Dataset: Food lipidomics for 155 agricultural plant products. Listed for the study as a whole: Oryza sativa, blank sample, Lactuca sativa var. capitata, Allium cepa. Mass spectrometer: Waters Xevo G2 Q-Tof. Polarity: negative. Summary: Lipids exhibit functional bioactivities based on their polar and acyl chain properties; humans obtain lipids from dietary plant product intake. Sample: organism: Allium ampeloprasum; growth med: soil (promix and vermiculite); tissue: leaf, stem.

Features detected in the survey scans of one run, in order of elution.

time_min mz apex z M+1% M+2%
8.55 199.810 2.2e2 - - -
8.56 693.446 4.2e2 1 43 -
8.56 124.051 3.0e2 - - -
8.56 200.855 2.4e2 - - -
8.56 157.931 2.2e2 - - -
8.57 187.943 2.9e2 - - -
8.57 698.488 2.5e2 - - -
8.57 226.898 1.9e2 - - -
8.57 322.717 3.8e2 - - -
8.57 691.433 3.8e2 - - -
8.57 670.463 2.6e2 - - -
8.57 842.591 2.1e2 - - -
8.57 695.471 7.6e2 - - -
8.57 257.819 2.4e2 - - -
8.58 142.885 3.3e2 - - -
8.59 263.886 2.1e2 - - -
8.59 137.006 3.6e2 - - -
8.59 144.881 3.0e2 - - -
8.59 485.278 2.2e2 - - -
8.60 106.037 2.5e2 - - -
8.60 221.839 3.5e2 - - -
8.61 937.525 5.1e2 - - -
8.62 197.807 7.6e2 - - -
8.62 199.806 3.9e2 - - -
8.62 320.713 3.6e2 - - -
8.62 696.467 3.5e2 - - -
8.62 134.894 2.8e2 - - -
8.62 221.845 2.5e2 - - -
8.62 696.456 3.0e2 - - -
8.62 952.508 2.4e2 - - -
8.63 159.976 2.6e2 - - -
8.63 255.822 2.1e2 - - -
8.64 670.454 4.2e2 - - -
8.64 951.508 3.0e2 - - -
8.64 197.810 6.3e2 - - -
8.64 672.462 4.7e2 - - -
8.64 182.836 3.4e2 - - -
8.65 106.039 2.8e2 - - -
8.66 197.806 6.7e2 - - -
8.66 136.053 2.3e2 - - -
8.66 148.050 2.2e2 - - -
8.67 148.046 1.9e2 - - -
8.67 672.467 4.6e2 - - -
8.67 257.811 2.1e2 - - -
8.68 123.054 5.5e2 - - -
8.68 195.811 3.9e2 - - -
8.69 485.277 5.4e2 - - -
8.69 137.007 4.6e2 - - -
8.69 694.455 2.5e2 - - -
8.69 187.946 2.2e2 - - -
8.69 670.450 5.9e2 - - -
8.69 159.978 3.4e2 - - -
8.70 201.961 3.7e2 - - -
8.70 697.485 3.2e2 - - -
8.70 257.817 2.2e2 - - -
8.70 199.801 3.1e2 - - -
8.70 204.936 2.8e2 - - -
8.71 937.524 5.6e2 1 71 -
8.71 870.615 3.4e2 - - -
8.71 219.844 4.0e2 - - -
8.72 322.710 4.2e2 - - -
8.72 691.442 2.3e2 - - -
8.72 231.930 2.0e2 - - -
8.72 931.801 4.2e2 1 72 -
8.72 1447.964 3.6e2 - - -
8.72 951.508 3.4e2 - - -
8.72 157.932 2.1e2 - - -
8.73 939.533 3.6e2 - - -
8.73 101.936 3.1e2 - - -
8.74 195.806 4.7e2 - - -
8.74 106.038 2.4e2 - - -
8.74 948.778 4.4e2 - - -
8.74 106.043 3.1e2 - - -
8.74 199.804 3.0e2 - - -
8.74 931.781 3.0e2 - - -
8.74 672.477 5.4e2 - - -
8.75 142.881 4.4e2 - - -
8.76 693.442 4.3e2 - - -
8.76 696.465 3.0e2 - - -
8.76 954.516 3.0e2 - - -
8.76 975.814 2.9e2 - - -
8.76 221.845 2.9e2 - - -
8.76 144.924 2.6e2 - - -
8.76 842.581 2.6e2 - - -
8.76 182.833 2.0e2 - - -
8.77 127.051 1.9e2 - - -
8.77 951.504 4.1e2 - - -
8.77 148.054 3.2e2 - - -
8.77 485.282 2.3e2 - - -
8.78 320.713 4.0e2 - - -
8.78 697.475 3.1e2 - - -
8.79 195.809 4.9e2 - - -
8.79 670.455 4.9e2 - - -
8.79 618.622 4.6e2 - - -
8.79 669.451 6.8e2 - - -
8.79 870.607 3.2e2 - - -
8.80 195.812 4.9e2 - - -
8.80 938.542 3.8e2 - - -
8.80 951.505 2.6e2 - - -
8.81 221.844 4.3e2 - - -
8.81 320.712 3.3e2 - - -
8.81 142.883 3.2e2 - - -
8.81 261.892 3.1e2 - - -
8.81 430.622 1.9e2 - - -
8.82 693.445 3.2e2 - - -
8.82 691.431 2.7e2 - - -
8.82 485.289 2.3e2 - - -
8.82 146.881 2.2e2 - - -
8.82 182.836 2.3e2 - - -
8.83 430.635 2.2e2 - - -
8.83 870.624 7.6e2 1 21 -
8.83 195.810 5.0e2 - - -
8.83 139.005 2.8e2 - - -
8.84 952.492 2.2e2 - - -
8.84 698.481 2.0e2 - - -
8.84 320.721 4.8e2 - - -
8.84 670.446 3.0e2 - - -
8.85 951.517 2.4e2 - - -
8.85 162.840 2.2e2 - - -
8.86 195.812 4.4e2 - - -
8.87 693.452 6.7e2 - - -
8.87 199.805 5.5e2 - - -
8.87 697.479 4.2e2 - - -
8.87 134.036 3.4e2 - - -
8.87 123.054 1.9e2 - - -
8.88 127.053 3.8e2 - - -
8.88 691.454 3.4e2 - - -
8.88 939.536 2.8e2 - - -
8.89 148.049 2.5e2 - - -
8.89 182.854 2.2e2 - - -
8.90 286.760 2.1e2 - - -
8.91 219.846 6.3e2 - - -
8.91 195.813 5.3e2 - - -
8.91 937.551 3.2e2 - - -
8.91 106.040 2.8e2 - - -
8.92 107.025 2.6e2 - - -
8.92 124.051 2.0e2 - - -
8.92 174.955 1.9e2 - - -
8.92 697.480 6.0e2 - - -
8.92 696.474 2.8e2 - - -
8.93 221.839 3.9e2 - - -
8.93 187.941 2.6e2 - - -
8.94 322.718 5.0e2 - - -
8.94 672.459 3.7e2 - - -
8.95 195.809 6.2e2 - - -
8.95 691.438 4.9e2 - - -
8.95 142.881 3.6e2 - - -
8.95 320.711 3.4e2 - - -
8.95 937.533 3.8e2 - - -
8.95 255.818 2.3e2 - - -
8.95 871.610 2.0e2 - - -
8.97 672.472 4.6e2 - - -
8.97 221.845 2.2e2 - - -
8.98 199.809 3.9e2 - - -
8.98 134.037 3.4e2 - - -
8.98 870.631 2.2e2 - - -
8.99 1447.990 2.4e2 - - -
8.99 182.841 2.3e2 - - -
8.99 697.469 5.2e2 - - -
8.99 255.824 3.4e2 - - -
8.99 324.719 2.2e2 - - -
8.99 485.281 2.0e2 - - -
8.99 769.451 1.9e2 - - -
8.99 113.002 2.0e2 - - -
9.01 693.451 5.5e2 - - -
9.01 320.716 4.2e2 - - -
9.01 144.879 5.2e2 - - -
9.02 144.884 5.4e2 - - -
9.03 261.888 5.0e2 - - -
9.03 195.816 4.6e2 - - -
9.03 802.556 2.3e2 - - -
9.04 219.844 4.6e2 - - -
9.04 106.042 2.4e2 - - -
9.04 110.039 2.0e2 - - -
9.05 322.716 5.6e2 - - -
9.05 952.521 2.4e2 - - -
9.06 134.033 3.9e2 - - -
9.06 101.935 3.0e2 - - -
9.06 1449.988 2.7e2 - - -
9.06 938.543 1.9e2 - - -
9.07 148.050 2.4e2 - - -
9.07 226.894 2.2e2 - - -
9.07 255.826 1.9e2 - - -
9.07 669.450 7.8e2 - - -
9.07 142.885 4.2e2 - - -
9.07 187.940 2.6e2 - - -
9.07 673.481 3.3e2 - - -
9.08 696.476 4.0e2 - - -
9.08 1449.987 2.8e2 - - -
9.09 146.967 2.5e2 - - -
9.09 148.057 2.3e2 - - -
9.09 187.938 2.3e2 - - -
9.09 842.589 2.0e2 - - -
9.09 221.849 2.7e2 - - -
9.09 124.052 2.1e2 - - -
9.09 696.484 3.4e2 - - -
9.10 670.454 5.4e2 - - -
9.10 136.051 2.3e2 - - -
9.10 121.041 2.7e2 - - -
9.10 101.933 2.3e2 - - -
